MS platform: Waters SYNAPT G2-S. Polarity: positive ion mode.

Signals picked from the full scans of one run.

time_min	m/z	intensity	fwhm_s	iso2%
6.65	451.197	7.2e2	5	-
6.65	99.513	5.0e2	47	-
6.65	270.919	4.6e2	12	-
6.65	61.007	3.4e2	9	-
6.65	453.184	3.0e2	6	-
6.67	247.893	1.0e3	93	-
6.67	184.885	7.5e2	43	-
6.67	173.079	5.9e2	43	-
6.67	434.187	4.0e2	7	-
6.67	425.183	3.9e2	20	-
6.67	221.016	2.9e2	18	-
6.67	298.877	2.8e2	8	-
6.67	163.990	2.5e2	13	-
6.68	441.224	1.7e3	3	-
6.68	621.421	7.4e2	4	-
6.68	292.075	5.4e2	18	-
6.68	437.176	5.0e2	7	-
6.68	449.194	4.0e2	12	-
6.68	474.161	3.3e2	10	-
6.68	110.976	2.8e2	10	-
6.68	258.927	2.5e2	7	-
6.68	332.949	2.0e2	8	-
6.70	239.163	1.4e3	7	-
6.70	536.130	5.4e2	23	-
6.70	273.954	3.6e2	12	-
6.70	178.991	3.3e2	19	-
6.70	358.152	3.1e2	10	-
6.70	486.867	2.7e2	12	-
6.70	106.016	2.6e2	13	-
6.72	311.154	2.0e3	7	-
6.72	209.191	1.3e3	7	-
6.72	249.183	1.1e3	8	-
6.72	170.013	6.3e2	14	-
6.72	412.867	3.1e2	7	-
6.74	135.118	1.1e3	11	-
6.74	162.597	9.8e2	6	-
6.74	271.918	5.0e2	26	-
6.74	250.941	4.9e2	13	-
6.75	147.989	6.5e2	14	-
6.75	278.038	4.3e2	46	-
6.75	452.200	3.8e2	9	-
6.75	280.982	3.5e2	7	-
6.75	175.969	3.0e2	21	-
6.75	202.896	2.9e2	22	-
6.75	133.960	2.9e2	11	-
6.75	110.021	2.3e2	11	-
6.78	149.060	1.6e3	4	-
6.78	123.965	1.3e3	132	-
6.78	192.940	4.5e2	21	-
6.78	184.986	3.7e2	21	-
6.78	173.981	3.6e2	9	-
6.78	309.204	3.4e2	12	-
6.80	217.105	1.3e3	51	-
6.80	252.128	1.2e3	6	-
6.80	301.134	1.0e3	8	-
6.80	270.138	1.0e3	6	-
6.80	257.107	8.8e2	4	-
6.80	298.134	6.3e2	4	-
6.80	121.028	4.3e2	7	-
6.80	467.143	3.5e2	25	-
6.80	112.007	3.2e2	23	-
6.82	353.174	1.6e3	3	-
6.82	140.953	6.2e2	9	-
6.82	439.150	4.2e2	15	-
6.82	133.976	3.8e2	58	-
6.82	145.955	3.1e2	13	-
6.82	150.015	3.1e2	7	-
6.82	90.508	2.7e2	9	-
6.83	116.053	1.2e3	8	-
6.83	475.075	9.4e2	9	-
6.83	346.998	8.5e2	4	-
6.83	529.124	8.3e2	7	-
6.83	639.055	7.8e2	4	-
6.83	123.041	6.0e2	33	-
6.83	149.954	3.4e2	23	-
6.85	293.209	1.7e3	5	-
6.85	419.239	1.5e3	5	-
6.85	253.216	1.1e3	4	-
6.85	470.188	5.3e2	32	-
6.87	460.781	2.1e3	6	-
6.87	191.180	1.7e3	7	-
6.87	407.177	1.1e3	20	-
6.87	349.182	5.2e2	9	-
6.88	295.138	9.3e2	6	-
6.88	101.951	6.6e2	79	-
6.88	286.931	4.3e2	17	-
6.90	463.262	3.2e3	6	-
6.90	441.247	3.2e3	5	-
6.90	639.372	3.0e3	4	-
6.90	427.217	2.9e3	5	-
6.90	405.204	2.8e3	4	-
6.90	853.436	2.7e3	6	-
6.90	268.264	2.6e3	3	-
6.90	815.480	2.5e3	5	-
6.90	383.190	2.5e3	5	-
6.90	733.399	1.4e3	5	-
6.90	479.760	1.3e3	5	-
6.90	438.211	9.2e2	6	-
6.90	483.222	8.9e2	6	-
6.90	425.270	8.7e2	6	-
6.90	569.317	7.0e2	12	-
6.90	439.195	6.5e2	17	-
6.90	389.218	5.8e2	8	-
6.90	546.303	4.6e2	4	-
6.90	145.930	4.3e2	39	-
6.92	105.070	3.1e3	4	-
6.92	471.244	3.0e3	4	-
6.92	1013.567	3.0e3	6	-
6.92	381.262	2.9e3	5	-
6.92	647.879	2.8e3	4	-
6.92	1008.613	2.5e3	4	-
6.92	526.265	2.4e3	4	-
6.92	650.356	2.4e3	5	-
6.92	482.239	2.3e3	4	-
6.92	595.341	2.2e3	7	-
6.92	460.226	2.1e3	4	-
6.92	548.837	2.1e3	8	-
6.92	897.460	2.1e3	6	-
6.92	493.256	2.0e3	5	-
6.92	438.770	2.0e3	6	-
6.92	548.278	2.0e3	5	-
6.92	570.848	2.0e3	7	-
6.92	501.774	2.0e3	4	-
6.92	461.285	1.9e3	6	-
6.92	523.786	1.9e3	6	-
6.92	504.253	1.9e3	8	-
6.92	515.271	1.8e3	3	-
6.92	545.803	1.8e3	8	-
6.92	592.305	1.7e3	4	-
6.92	623.387	1.6e3	5	-
6.92	537.283	1.5e3	5	-
6.92	777.423	1.5e3	5	-
6.92	559.297	1.3e3	7	-
6.92	613.343	1.2e3	7	-
6.92	821.453	1.1e3	6	-
6.92	570.290	1.1e3	8	-
6.92	669.891	1.0e3	5	-
6.92	657.369	9.7e2	7	-
6.94	307.189	1.1e3	9	-
6.94	141.984	9.9e2	138	-
6.94	154.968	6.3e2	134	-
6.95	359.240	2.0e3	4	-
6.95	145.986	8.2e2	17	-
6.95	108.537	7.0e2	39	-
6.95	442.193	6.0e2	70	-
6.97	104.009	5.6e2	22	-
6.97	175.132	5.0e2	35	-
6.97	538.813	4.4e2	19	-
6.99	351.215	7.5e2	11	-
6.99	296.918	6.9e2	31	-
6.99	420.173	6.2e2	17	-
6.99	466.214	6.1e2	29	-
6.99	111.969	4.9e2	22	-
6.99	470.188	4.3e2	17	-
6.99	270.919	4.1e2	19	-
6.99	292.073	3.6e2	12	-
6.99	235.981	3.4e2	7	-
7.00	121.967	2.9e3	117	-
7.00	170.014	5.4e2	15	-
7.00	277.080	3.3e2	14	-
7.00	418.883	3.0e2	7	-
7.00	88.982	2.8e2	10	-
7.02	425.183	5.4e2	8	-
7.02	128.986	4.8e2	9	-
7.02	248.901	4.7e2	11	-
7.02	433.128	4.1e2	9	-
7.02	192.940	3.6e2	8	-
7.04	424.173	6.7e2	13	-
7.04	143.960	6.5e2	78	-
7.04	212.965	5.1e2	20	-
7.04	633.304	5.0e2	7	-
7.04	623.078	4.9e2	10	-
7.04	562.802	4.9e2	11	-
7.04	628.344	4.3e2	12	-
7.04	173.079	4.0e2	11	-
7.04	184.986	3.8e2	11	-
7.04	90.508	3.3e2	10	-
7.04	131.951	2.7e2	9	-
7.06	117.960	4.8e2	32	-
7.06	114.967	4.8e2	7	-
7.06	525.323	3.3e2	9	-
7.06	393.210	3.1e2	11	-
7.06	186.924	2.9e2	11	-
7.07	477.189	3.7e2	10	-
7.07	143.980	3.6e2	7	-
7.07	100.957	3.1e2	9	-
7.09	131.962	5.1e2	46	-
7.09	230.145	4.8e2	19	-
7.09	790.488	4.0e2	13	-
7.09	305.208	3.4e2	9	-
7.09	640.380	3.3e2	10	-
7.09	112.967	3.1e2	9	-
7.09	146.031	3.0e2	7	-
7.09	437.235	3.0e2	11	-
7.09	149.954	2.7e2	8	-
7.12	139.989	2.2e3	155	-
7.12	339.251	1.4e3	8	-
7.12	109.516	6.7e2	8	-
7.12	90.526	5.0e2	29	-
7.12	505.310	4.7e2	11	-
